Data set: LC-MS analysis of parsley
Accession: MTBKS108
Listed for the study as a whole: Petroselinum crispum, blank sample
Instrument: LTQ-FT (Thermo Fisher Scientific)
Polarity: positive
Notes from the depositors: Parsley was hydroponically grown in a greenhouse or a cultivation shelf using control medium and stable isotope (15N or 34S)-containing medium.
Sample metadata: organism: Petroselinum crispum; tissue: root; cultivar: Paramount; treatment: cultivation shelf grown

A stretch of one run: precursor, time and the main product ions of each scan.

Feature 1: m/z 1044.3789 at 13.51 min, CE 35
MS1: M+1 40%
527.9852|0.21 587.1948|0.14 822.1416|1.00 911.1132|0.28

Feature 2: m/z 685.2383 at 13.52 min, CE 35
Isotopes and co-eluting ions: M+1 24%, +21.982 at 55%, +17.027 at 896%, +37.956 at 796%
342.1406|0.34 377.6893|0.27 403.2706|0.32 429.4055|0.63 463.2104|1.00 523.0704|0.32 534.6544|0.30 667.3501|0.86

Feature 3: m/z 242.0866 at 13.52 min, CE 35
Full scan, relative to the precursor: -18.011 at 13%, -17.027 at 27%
188.8635|0.19 207.0171|0.10 223.9926|1.00 225.0002|0.24

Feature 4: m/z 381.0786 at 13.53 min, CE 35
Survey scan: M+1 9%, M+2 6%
201.0538|0.62 202.0090|0.36 203.0407|1.00 219.0758|0.76 220.0574|0.41 221.0170|0.98 251.1223|0.12 263.1497|0.10 271.0891|0.16 280.0737|0.10 287.1187|0.12 293.0602|0.19 302.0287|0.11 323.1103|0.27 337.2124|0.66 351.1358|0.17 364.2774|0.17 365.2620|0.29

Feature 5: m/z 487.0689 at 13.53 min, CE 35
243.0101|0.12 260.1902|0.94 261.1108|0.12 277.1731|0.22 289.0232|0.14 298.2740|0.18 307.2057|0.16 325.0234|0.94 357.7012|0.45 383.9972|0.15 396.2412|0.23 396.9926|1.00 415.4937|0.21 427.2308|0.13 457.2608|0.19 467.2825|0.13 469.2819|0.39 470.4255|0.15

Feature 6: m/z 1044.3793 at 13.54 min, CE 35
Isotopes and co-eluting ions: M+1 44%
792.4515|0.26 822.2930|1.00 911.5027|0.16

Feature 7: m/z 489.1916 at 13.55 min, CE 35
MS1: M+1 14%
148.0347|1.00 240.1157|0.03 304.2154|0.03 312.2095|0.05 325.0535|0.04 327.2323|0.07 361.1662|0.22 392.0451|0.07 445.2935|0.03 454.7682|0.04 460.1930|0.05 472.4994|0.28

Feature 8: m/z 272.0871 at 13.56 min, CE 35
110.0234|0.17 156.0210|1.00 226.1482|0.66 236.1208|0.04 254.1262|0.67

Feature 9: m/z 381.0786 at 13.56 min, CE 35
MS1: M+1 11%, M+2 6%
201.0089|0.86 202.0647|0.73 203.0213|1.00 219.0148|0.72 220.0250|0.84 221.0534|0.80 281.2028|0.11 287.3605|0.09 292.8451|0.07 294.9786|0.10 322.9201|0.12 337.0959|0.27 338.1254|0.07 350.9991|0.26 363.9659|0.18 365.0781|0.34 366.4085|0.08 373.7975|0.19

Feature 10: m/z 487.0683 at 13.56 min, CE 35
185.0942|0.07 198.9693|0.10 260.2809|0.66 276.8633|0.24 279.2519|0.08 306.0768|0.06 307.2513|0.14 320.9416|0.10 324.0649|0.29 325.1591|0.30 337.0287|0.20 357.1505|0.07 396.9119|1.00 398.1067|0.08 405.8987|0.15 427.1634|0.08 468.7894|0.19 469.5749|0.08

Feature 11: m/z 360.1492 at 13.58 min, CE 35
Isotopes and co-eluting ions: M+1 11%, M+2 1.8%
180.1147|0.05 198.0269|0.03 289.1740|0.06 324.7830|0.83 325.9832|0.09 329.0571|0.04 342.7730|1.00 344.0092|0.05

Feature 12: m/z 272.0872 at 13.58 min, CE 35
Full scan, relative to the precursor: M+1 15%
109.9885|0.16 155.9910|1.00 226.0704|0.67 236.0938|0.03 254.0438|0.66

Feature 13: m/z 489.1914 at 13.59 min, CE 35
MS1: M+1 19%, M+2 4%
148.1025|1.00 157.0721|0.04 258.1244|0.07 310.0667|0.05 318.1332|0.19 322.9366|0.09 358.2431|0.03 361.2009|0.23 373.1409|0.03 424.1779|0.05 459.9842|0.04 472.1207|0.31

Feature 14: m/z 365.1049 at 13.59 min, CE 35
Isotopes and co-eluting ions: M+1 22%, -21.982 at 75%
185.0655|0.66 203.0185|1.00 346.3947|0.04

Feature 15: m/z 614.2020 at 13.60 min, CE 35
255.2052|0.04 391.0318|0.04 408.2267|0.04 441.7875|0.11 443.2891|1.00 502.5695|0.06 526.2580|0.04 543.0120|0.04

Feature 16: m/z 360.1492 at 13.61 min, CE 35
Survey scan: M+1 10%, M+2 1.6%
162.9251|0.04 180.1151|0.04 197.9765|0.07 246.1258|0.04 288.9836|0.06 323.9020|0.10 324.8986|0.80 325.9402|0.12 329.3079|0.04 342.2027|0.27 342.9266|1.00 343.9094|0.09

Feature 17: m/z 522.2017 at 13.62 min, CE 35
288.7966|0.42 297.3407|0.04 325.0760|1.00 329.0425|0.05 342.3878|0.38 343.0644|0.66 376.2819|0.12 451.2844|0.07 459.9807|0.08 468.3826|0.05 478.3633|0.05 486.7820|0.38 502.8679|0.05 504.4839|0.54

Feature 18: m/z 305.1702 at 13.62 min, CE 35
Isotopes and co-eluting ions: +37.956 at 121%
129.9966|0.36 189.1314|0.74 199.9891|0.18 227.9384|0.05 231.1566|0.37 246.1812|0.16 259.2924|1.00 286.3517|0.04 287.2558|0.18

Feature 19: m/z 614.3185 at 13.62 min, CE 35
272.1004|0.08 353.3408|0.10 362.2665|0.15 373.9949|0.05 408.0590|0.10 411.3304|0.05 443.2834|1.00 452.5280|0.06 464.2684|0.04 513.4034|0.04 524.5213|0.04 568.6406|0.10 595.8998|0.05 597.2194|0.03

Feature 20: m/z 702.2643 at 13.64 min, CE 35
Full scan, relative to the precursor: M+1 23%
335.1241|0.11 360.8275|0.10 478.9166|0.24 513.0782|1.00 629.6642|0.40 659.5015|0.23 671.0946|0.14

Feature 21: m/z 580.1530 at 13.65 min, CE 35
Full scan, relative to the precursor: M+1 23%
201.9728|0.05 220.9295|0.04 238.0936|1.00 377.1448|0.03 399.8889|0.04

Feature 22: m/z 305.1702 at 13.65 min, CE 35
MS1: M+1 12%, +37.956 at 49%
130.0804|0.48 143.1737|0.03 182.0910|0.03 189.1889|0.79 199.9970|0.21 215.2149|0.03 228.1265|0.06 231.1333|0.41 246.0503|0.18 259.1735|1.00 286.1815|0.03 287.2493|0.20

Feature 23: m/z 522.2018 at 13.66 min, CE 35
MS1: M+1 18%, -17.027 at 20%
241.0561|0.03 288.7942|0.12 298.1957|0.11 318.9950|0.05 324.8851|1.00 342.9470|0.40 360.1265|0.03 376.1997|0.04 421.4438|0.03 469.0512|0.05 486.3221|0.09 487.0760|0.08 503.8985|0.32 504.9401|0.31

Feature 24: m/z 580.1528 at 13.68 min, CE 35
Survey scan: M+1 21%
201.9853|0.04 220.9152|0.05 238.1185|1.00

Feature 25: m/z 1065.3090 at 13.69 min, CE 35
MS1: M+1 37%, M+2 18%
698.5552|0.15 844.6172|0.06 900.9644|0.08 901.6025|0.12 919.5182|1.00 933.4932|0.04

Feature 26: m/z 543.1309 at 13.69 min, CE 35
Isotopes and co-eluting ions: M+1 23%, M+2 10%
363.1470|0.49 381.1832|1.00

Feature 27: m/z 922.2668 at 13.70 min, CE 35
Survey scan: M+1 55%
285.9899|0.09 434.1378|0.05 466.3832|0.07 508.3264|0.20 561.6333|0.03 566.1428|0.14 678.1585|0.11 731.1742|0.06 750.8104|0.15 775.1819|0.09 790.1163|1.00 832.4474|0.12

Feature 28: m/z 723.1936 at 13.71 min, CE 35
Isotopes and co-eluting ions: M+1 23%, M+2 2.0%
237.9934|0.70 329.1208|0.33 409.2249|0.18 411.0343|0.29 498.8216|0.18 561.2776|0.13 621.9028|0.33 644.4186|0.31 705.2872|1.00

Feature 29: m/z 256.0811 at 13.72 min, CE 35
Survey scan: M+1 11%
123.9702|1.00

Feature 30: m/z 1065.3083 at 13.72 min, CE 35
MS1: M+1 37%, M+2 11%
698.5234|0.07 844.5153|0.06 845.1327|0.04 901.5212|0.21 919.4751|1.00 933.6382|0.08

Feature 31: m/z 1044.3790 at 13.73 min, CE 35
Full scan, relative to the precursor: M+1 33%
367.2341|0.24 690.0736|0.24 990.2471|1.00

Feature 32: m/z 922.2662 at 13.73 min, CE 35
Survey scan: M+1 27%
563.0633|0.07 564.6571|0.23 628.2068|0.19 678.1685|0.28 679.0124|0.23 696.5959|0.11 717.5616|0.05 790.0825|1.00 831.5297|0.10 888.3802|0.26 903.6529|0.16 904.4561|0.12

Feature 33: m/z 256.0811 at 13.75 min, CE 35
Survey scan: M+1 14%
123.9508|1.00

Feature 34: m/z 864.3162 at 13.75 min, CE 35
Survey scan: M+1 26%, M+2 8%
316.3361|0.59 479.2062|0.29 524.3259|0.57 697.9232|0.27 732.3020|1.00 830.8262|0.74

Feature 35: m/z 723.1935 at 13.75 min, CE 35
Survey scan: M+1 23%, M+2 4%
219.1427|0.42 230.8316|0.26 431.3415|0.45 441.0410|0.41 530.2337|0.27 592.1219|0.62 673.1554|1.00

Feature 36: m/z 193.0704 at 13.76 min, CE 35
86.9608|0.04 128.9865|0.15 146.8213|1.00 175.0021|0.07

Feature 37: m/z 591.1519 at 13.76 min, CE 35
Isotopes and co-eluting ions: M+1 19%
541.1774|0.14 573.1824|1.00

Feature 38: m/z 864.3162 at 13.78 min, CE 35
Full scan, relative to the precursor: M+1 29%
365.9008|0.25 407.3057|0.64 554.1896|0.59 569.2441|0.32 599.0786|0.90 600.1417|0.59 636.0959|1.00 666.7029|0.45

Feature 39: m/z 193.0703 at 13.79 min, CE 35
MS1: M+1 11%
86.9667|0.05 129.0161|0.18 146.9222|1.00 164.8448|0.07 175.0635|0.11

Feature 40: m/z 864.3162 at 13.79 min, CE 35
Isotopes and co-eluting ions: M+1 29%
312.1822|0.51 540.9079|0.26 600.2728|0.12 635.4356|0.50 644.5746|0.62 733.7685|0.70 780.7121|0.41 793.0515|1.00

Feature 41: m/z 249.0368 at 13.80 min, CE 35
102.0304|0.06 119.9567|0.26 172.9009|0.04 231.0440|1.00 232.0290|0.08

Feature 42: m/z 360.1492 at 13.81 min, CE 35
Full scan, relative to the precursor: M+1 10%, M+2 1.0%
127.0773|0.04 144.9872|0.04 162.9657|0.06 180.0050|0.08 198.0084|0.06 258.8344|0.06 289.1297|0.14 306.8735|0.12 324.2476|0.23 324.9063|1.00 342.2680|0.15 342.9075|0.69

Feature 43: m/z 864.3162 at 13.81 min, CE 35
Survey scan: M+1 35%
377.2003|0.44 438.3148|0.90 600.7217|0.74 613.5512|1.00 717.5519|0.55 719.2892|0.40 847.4781|0.49

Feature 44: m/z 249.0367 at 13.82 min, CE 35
102.1044|0.06 119.9592|0.38 173.0740|0.04 231.0588|1.00 232.1063|0.11

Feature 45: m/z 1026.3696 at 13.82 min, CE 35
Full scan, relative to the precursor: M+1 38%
864.6646|1.00 894.0502|0.67

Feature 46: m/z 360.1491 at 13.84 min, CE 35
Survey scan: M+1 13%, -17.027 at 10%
127.0197|0.05 144.9418|0.04 162.8663|0.06 180.0610|0.06 198.1175|0.08 259.0240|0.03 288.8837|0.20 306.9528|0.14 324.2292|0.29 324.9937|1.00 342.8823|0.87

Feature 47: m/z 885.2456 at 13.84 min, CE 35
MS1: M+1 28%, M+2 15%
363.1281|0.27 657.6307|0.60 675.3356|0.62 704.1161|0.78 722.1724|1.00 794.8242|0.25 798.7378|0.61

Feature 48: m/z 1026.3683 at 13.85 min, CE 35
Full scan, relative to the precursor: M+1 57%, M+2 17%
466.7087|0.50 773.8984|0.55 794.6986|0.78 825.9323|0.55 831.4426|0.74 841.8602|0.30 856.7816|0.79 907.7778|1.00

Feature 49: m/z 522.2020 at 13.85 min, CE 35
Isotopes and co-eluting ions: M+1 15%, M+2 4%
221.2589|0.12 314.1900|0.11 325.1722|0.89 326.1116|0.47 342.7589|0.13 343.9031|0.28 361.2410|0.15 370.8459|0.18 377.4014|0.35 393.2744|0.17 394.1949|0.32 425.0688|0.26 430.0679|0.16 436.5045|0.13 462.9673|0.16 487.7009|0.15 504.6635|0.28 505.3371|1.00

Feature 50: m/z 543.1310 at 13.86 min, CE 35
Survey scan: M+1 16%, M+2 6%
363.2115|0.04 381.1526|1.00 382.1344|0.26

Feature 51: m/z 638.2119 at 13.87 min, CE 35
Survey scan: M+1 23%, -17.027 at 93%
273.0335|0.08 281.0632|0.29 299.2032|0.07 322.9383|0.54 338.1148|0.09 381.2864|0.10 413.0298|0.08 435.2853|0.08 454.7338|0.32 469.8412|0.09 517.5618|0.09 532.2772|0.09 567.8331|0.14 593.2560|0.08 601.1989|0.08 602.4374|0.09 619.3470|0.27 620.7380|1.00

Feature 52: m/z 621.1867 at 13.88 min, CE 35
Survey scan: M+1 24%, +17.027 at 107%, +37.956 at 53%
248.2477|0.22 255.1881|0.26 322.8904|0.46 353.2073|0.32 395.2950|0.25 429.1878|0.26 439.1644|0.24 458.3004|0.43 470.3409|0.31 481.8553|0.56 488.4761|0.28 505.1490|0.26 554.5715|0.31 556.4273|0.35 584.5897|0.33 588.6345|0.29 602.4708|0.96 603.5753|1.00

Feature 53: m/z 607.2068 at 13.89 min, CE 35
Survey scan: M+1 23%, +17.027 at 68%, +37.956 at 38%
182.0421|0.09 199.9270|0.14 244.9879|0.06 263.0591|1.00 273.0499|0.05 309.2249|0.07 344.2545|0.10 400.1329|0.05 403.3413|0.06 404.3099|0.07 442.0817|0.11 460.0908|0.13 474.3387|0.10 491.7012|0.07 562.3896|0.05 570.3793|0.09 588.3589|0.27 589.4203|0.10

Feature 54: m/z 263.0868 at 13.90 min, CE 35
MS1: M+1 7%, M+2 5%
147.0975|0.03 217.0852|0.03 227.1410|0.16 227.9959|0.29 245.0351|1.00 246.0087|0.33

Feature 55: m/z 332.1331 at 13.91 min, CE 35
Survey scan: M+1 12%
151.9965|0.06 170.0789|0.08 314.1704|1.00

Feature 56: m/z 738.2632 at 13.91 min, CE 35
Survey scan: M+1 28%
245.0365|0.08 255.0668|0.24 268.7292|0.09 281.1819|0.10 287.3532|0.08 299.1057|0.05 322.8159|1.00 339.2289|0.10 401.3685|0.19 453.3289|0.06 454.8166|0.13 489.4475|0.06 530.9160|0.18 572.0727|0.36 606.4163|0.30 609.3231|0.23 620.9527|0.10 720.4724|0.18

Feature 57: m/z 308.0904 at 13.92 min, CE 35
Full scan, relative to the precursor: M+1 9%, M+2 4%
161.9301|0.25 178.9804|1.00 233.0399|0.18 290.1290|0.05

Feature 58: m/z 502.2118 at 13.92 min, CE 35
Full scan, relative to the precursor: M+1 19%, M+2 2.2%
144.9751|0.13 162.9433|0.28 205.2571|0.21 253.2640|0.11 266.1956|0.08 276.3248|0.16 320.8546|1.00 329.2217|0.10 338.3130|0.56 339.1906|0.80 340.1328|0.10 342.1257|0.08 376.2578|0.08 387.2786|0.15 392.6812|0.17 412.2242|0.14 456.1798|0.60 484.1541|0.45

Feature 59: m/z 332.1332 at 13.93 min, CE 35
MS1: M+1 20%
152.0870|0.08 170.1093|0.08 314.1984|1.00

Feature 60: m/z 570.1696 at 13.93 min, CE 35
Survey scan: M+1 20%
245.2320|0.23 277.0185|0.15 308.0613|1.00 380.1481|0.19 390.1341|0.15 397.3256|0.23 407.2830|0.70 422.2454|0.17 436.3948|0.24 442.1348|0.23 453.4817|0.47 464.2661|0.26 471.5395|0.15 484.9006|0.34 517.6675|0.23 551.0543|0.61 551.9277|0.44 552.6242|0.51
